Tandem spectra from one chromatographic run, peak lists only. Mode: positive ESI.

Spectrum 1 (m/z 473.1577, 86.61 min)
103.075 ... 78
104.992 ... 98
116.968 ... 76
133.160 ... 30
195.036 ... 684
237.083 ... 428
296.943 ... 55
361.157 ... 302
363.175 ... 34
417.219 ... 999

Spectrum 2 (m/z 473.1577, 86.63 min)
194.988 ... 128
237.022 ... 999
341.194 ... 34
385.264 ... 44
388.181 ... 52
388.979 ... 33
390.883 ... 74
412.505 ... 37
413.228 ... 94
414.265 ... 38
415.205 ... 69
417.240 ... 725
431.208 ... 40
454.326 ... 70
455.358 ... 247
456.414 ... 73

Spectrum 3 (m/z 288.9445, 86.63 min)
104.992 ... 999
106.086 ... 388
172.972 ... 102
174.915 ... 74
227.201 ... 183
229.033 ... 35

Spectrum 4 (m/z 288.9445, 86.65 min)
105.017 ... 779
106.075 ... 999
107.092 ... 51
137.085 ... 47
161.095 ... 39
171.093 ... 31
177.200 ... 50
189.168 ... 41
191.071 ... 31
204.174 ... 40
207.099 ... 49
210.118 ... 36
227.267 ... 416
228.269 ... 137
229.138 ... 355
231.091 ... 232
235.172 ... 35
245.160 ... 65
246.187 ... 70
247.089 ... 112
248.170 ... 37
259.100 ... 62
260.200 ... 34
261.154 ... 43
270.239 ... 242
271.200 ... 617
272.190 ... 85

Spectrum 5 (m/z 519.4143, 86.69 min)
165.126 ... 41
239.069 ... 53
253.306 ... 49
283.233 ... 39
311.261 ... 37
387.352 ... 43
403.400 ... 67
405.135 ... 62
427.475 ... 56
431.371 ... 57
433.299 ... 47
434.180 ... 82
435.206 ... 106
437.166 ... 234
445.261 ... 46
457.419 ... 71
459.343 ... 423
460.326 ... 41
461.313 ... 222
462.526 ... 45
473.561 ... 61
475.368 ... 74
477.526 ... 60
483.510 ... 115
487.518 ... 75
501.497 ... 999
502.440 ... 198
508.762 ... 64

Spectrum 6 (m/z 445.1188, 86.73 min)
94.916 ... 44
133.086 ... 73
140.923 ... 53
147.155 ... 43
149.045 ... 174
177.208 ... 39
181.084 ... 98
187.874 ... 41
195.098 ... 95
225.043 ... 86
238.066 ... 46
253.140 ... 116
289.739 ... 46
313.162 ... 97
324.989 ... 61
337.774 ... 46
341.018 ... 999
359.029 ... 620
371.207 ... 142
383.291 ... 49
385.258 ... 81
437.232 ... 46

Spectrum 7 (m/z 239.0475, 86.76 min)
116.968 ... 567
117.971 ... 244
134.979 ... 41
138.001 ... 342
156.011 ... 33
162.001 ... 168
179.027 ... 446
180.011 ... 32
180.995 ... 230
182.154 ... 103
195.036 ... 408
196.040 ... 999
196.169 ... 31
197.041 ... 457
222.186 ... 35

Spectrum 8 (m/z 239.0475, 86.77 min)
133.018 ... 46
138.077 ... 35
178.075 ... 56
178.971 ... 712
181.108 ... 39
182.135 ... 75
195.003 ... 493
195.994 ... 999
196.988 ... 357
220.260 ... 47
221.129 ... 301
222.211 ... 71

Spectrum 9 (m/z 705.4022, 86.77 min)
184.073 ... 321
259.065 ... 999
453.217 ... 33
469.329 ... 268
579.362 ... 97

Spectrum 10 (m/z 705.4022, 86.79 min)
184.175 ... 91
259.056 ... 640
463.454 ... 32
469.405 ... 999
559.644 ... 41
579.470 ... 261
587.667 ... 40
617.689 ... 32
620.316 ... 57
621.175 ... 32
623.526 ... 63
643.845 ... 35
645.326 ... 100
646.727 ... 44
647.714 ... 78
669.805 ... 42
686.652 ... 113
687.667 ... 240
688.774 ... 59

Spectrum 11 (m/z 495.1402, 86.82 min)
259.065 ... 999
383.141 ... 86
439.203 ... 373

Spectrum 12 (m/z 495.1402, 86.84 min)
259.077 ... 999
383.323 ... 35
413.319 ... 58
435.295 ... 106
437.266 ... 40
439.270 ... 868
459.475 ... 40
476.446 ... 87
477.440 ... 203
478.407 ... 32

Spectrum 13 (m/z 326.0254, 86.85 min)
98.984 ... 141
153.070 ... 34
163.035 ... 42
174.992 ... 38
216.989 ... 37
223.995 ... 219
224.979 ... 516
233.036 ... 73
249.974 ... 94
266.006 ... 156
266.987 ... 999
267.012 ... 174
267.994 ... 75

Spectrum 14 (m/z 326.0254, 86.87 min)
123.065 ... 31
133.049 ... 69
137.052 ... 56
174.956 ... 71
177.109 ... 53
183.054 ... 51
195.074 ... 77
197.130 ... 122
221.063 ... 30
239.214 ... 54
245.051 ... 152
249.316 ... 39
251.016 ... 353
253.184 ... 49
266.993 ... 999
268.329 ... 34
269.009 ... 61
281.311 ... 37
284.168 ... 32
285.263 ... 101
291.279 ... 49
308.272 ... 164
309.301 ... 328
310.320 ... 98

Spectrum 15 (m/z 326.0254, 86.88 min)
223.979 ... 45
224.979 ... 187
266.006 ... 448
266.990 ... 999

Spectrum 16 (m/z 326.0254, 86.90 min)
86.044 ... 35
110.973 ... 45
168.080 ... 45
179.227 ... 38
180.984 ... 58
182.035 ... 35
192.998 ... 38
237.223 ... 44
241.125 ... 57
251.227 ... 70
264.072 ... 39
265.058 ... 162
265.997 ... 999
267.011 ... 386
268.128 ... 85
270.199 ... 46
279.214 ... 38
280.228 ... 75
281.251 ... 48
282.242 ... 36
283.820 ... 104
289.298 ... 85
290.213 ... 121
291.237 ... 67
298.273 ... 52
307.161 ... 332
308.239 ... 640
309.288 ... 252

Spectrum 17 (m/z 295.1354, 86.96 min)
123.026 ... 56
137.015 ... 44
149.043 ... 35
157.028 ... 34
159.146 ... 40
165.166 ... 33
177.106 ... 89
178.963 ... 160
181.057 ... 40
193.126 ... 55
197.072 ... 38
201.092 ... 35
206.995 ... 258
209.096 ... 44
221.241 ... 71
225.150 ... 106
235.052 ... 191
236.023 ... 38
237.026 ... 388
238.284 ... 37
249.179 ... 84
251.229 ... 40
253.151 ... 44
259.251 ... 76
267.251 ... 56
276.221 ... 78
277.234 ... 999
278.150 ... 151

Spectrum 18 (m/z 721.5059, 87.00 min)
100.003 ... 51
100.938 ... 46
109.873 ... 45
119.047 ... 46
161.142 ... 50
172.963 ... 48
184.073 ... 999
185.078 ... 145
216.200 ... 49
216.970 ... 47
227.267 ... 52
259.068 ... 82
300.150 ... 38
397.835 ... 49
400.998 ... 120
503.423 ... 42

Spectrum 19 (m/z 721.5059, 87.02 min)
184.072 ... 377
366.700 ... 96
464.306 ... 85
479.513 ... 87
485.383 ... 84
533.302 ... 144
575.575 ... 81
589.542 ... 86
591.439 ... 131
597.645 ... 180
633.658 ... 124
636.389 ... 318
637.167 ... 116
639.390 ... 141
640.386 ... 99
647.423 ... 84
660.560 ... 190
661.586 ... 520
662.850 ... 180
663.582 ... 268
664.382 ... 121
677.252 ... 125
678.589 ... 106
685.661 ... 138
689.500 ... 101
702.699 ... 175
703.598 ... 999
704.578 ... 365

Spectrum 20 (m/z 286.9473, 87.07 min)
104.933 ... 999
169.088 ... 45
203.196 ... 42
205.192 ... 86
213.105 ... 40
218.943 ... 31
227.102 ... 150
228.041 ... 34
229.016 ... 241
241.225 ... 53
243.265 ... 34
244.047 ... 68
244.936 ... 98
251.132 ... 35
252.093 ... 34
268.268 ... 104
269.224 ... 366
270.134 ... 127

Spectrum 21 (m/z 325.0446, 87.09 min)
123.007 ... 89
137.052 ... 47
151.140 ... 34
180.059 ... 42
181.119 ... 109
183.196 ... 42
185.132 ... 38
193.162 ... 77
199.227 ... 37
209.063 ... 47
223.156 ... 41
237.208 ... 109
243.088 ... 127
251.220 ... 106
261.300 ... 37
264.172 ... 83
265.055 ... 744
266.106 ... 170
267.162 ... 199
279.255 ... 83
281.214 ... 37
282.167 ... 64
283.225 ... 141
289.256 ... 99
293.188 ... 38
306.257 ... 322
307.235 ... 999
308.276 ... 119

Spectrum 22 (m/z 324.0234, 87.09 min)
222.977 ... 401
239.000 ... 52
264.003 ... 378
264.987 ... 999

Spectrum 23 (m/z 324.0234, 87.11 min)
137.140 ... 65
179.128 ... 158
180.093 ... 191
181.142 ... 82
194.058 ... 64
195.237 ... 52
209.082 ... 101
221.174 ... 70
223.161 ... 65
235.281 ... 110
239.149 ... 226
240.206 ... 47
242.844 ... 64
253.197 ... 63
261.221 ... 55
263.225 ... 309
264.054 ... 550
265.032 ... 429
266.063 ... 231
278.320 ... 146
279.140 ... 65
280.145 ... 68
281.325 ... 58
282.218 ... 119
288.301 ... 111
305.258 ... 999
306.255 ... 887
307.246 ... 264

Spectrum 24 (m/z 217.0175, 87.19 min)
114.117 ... 58
129.061 ... 37
146.081 ... 33
147.116 ... 54
155.069 ... 409
156.981 ... 999
157.957 ... 104
173.060 ... 428
173.988 ... 86
175.101 ... 123
175.967 ... 92
189.193 ... 54
198.156 ... 57
199.142 ... 400

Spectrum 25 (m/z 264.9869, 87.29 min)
221.993 ... 66
222.977 ... 999
223.978 ... 290
224.979 ... 36
247.242 ... 45
264.987 ... 825

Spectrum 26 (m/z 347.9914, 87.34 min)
97.126 ... 41
123.061 ... 49
179.110 ... 66
186.928 ... 71
205.029 ... 49
207.161 ... 56
209.173 ... 60
221.112 ... 51
229.115 ... 41
233.045 ... 41
247.230 ... 57
261.149 ... 62
266.925 ... 190
277.173 ... 52
288.284 ... 58
289.207 ... 289
290.307 ... 47
291.233 ... 253
292.274 ... 58
303.304 ... 81
305.313 ... 66
307.120 ... 46
321.205 ... 44
330.348 ... 159
331.239 ... 999
332.310 ... 59
340.239 ... 53
340.971 ... 112

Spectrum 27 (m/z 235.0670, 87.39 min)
108.926 ... 57
114.952 ... 197
116.968 ... 39
130.984 ... 43
132.963 ... 374
156.999 ... 319
175.010 ... 52
179.107 ... 132
188.143 ... 34
193.021 ... 999

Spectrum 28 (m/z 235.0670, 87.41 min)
139.083 ... 31
163.059 ... 30
175.058 ... 110
177.183 ... 80
179.101 ... 89
189.104 ... 52
192.922 ... 999
217.102 ... 425
218.142 ... 30

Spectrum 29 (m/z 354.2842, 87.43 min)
102.999 ... 999
175.012 ... 504
266.945 ... 50
294.251 ... 40
296.250 ... 44
336.285 ... 226
337.258 ... 229

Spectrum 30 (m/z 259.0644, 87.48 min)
76.098 ... 51
90.038 ... 34
114.086 ... 31
114.994 ... 52
121.133 ... 33
137.066 ... 46
151.193 ... 41
155.139 ... 30
156.968 ... 320
169.072 ... 54
174.040 ... 51
177.141 ... 182
179.209 ... 44
184.856 ... 40
189.113 ... 57
199.225 ... 248
201.092 ... 80
212.141 ... 33
213.138 ... 103
215.056 ... 115
217.032 ... 999
240.239 ... 110
241.213 ... 425
242.153 ... 115

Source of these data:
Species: Homo sapiens
Acquired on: LTQ Orbitrap Velos
Preparation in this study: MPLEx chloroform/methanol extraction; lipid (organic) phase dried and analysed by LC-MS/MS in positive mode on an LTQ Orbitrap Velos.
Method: lipidomics, positive mode
Treatment: MERS-CoV expressing RFP infection
Time: 12 hours
Material: Calu-3 2B4 cells
Data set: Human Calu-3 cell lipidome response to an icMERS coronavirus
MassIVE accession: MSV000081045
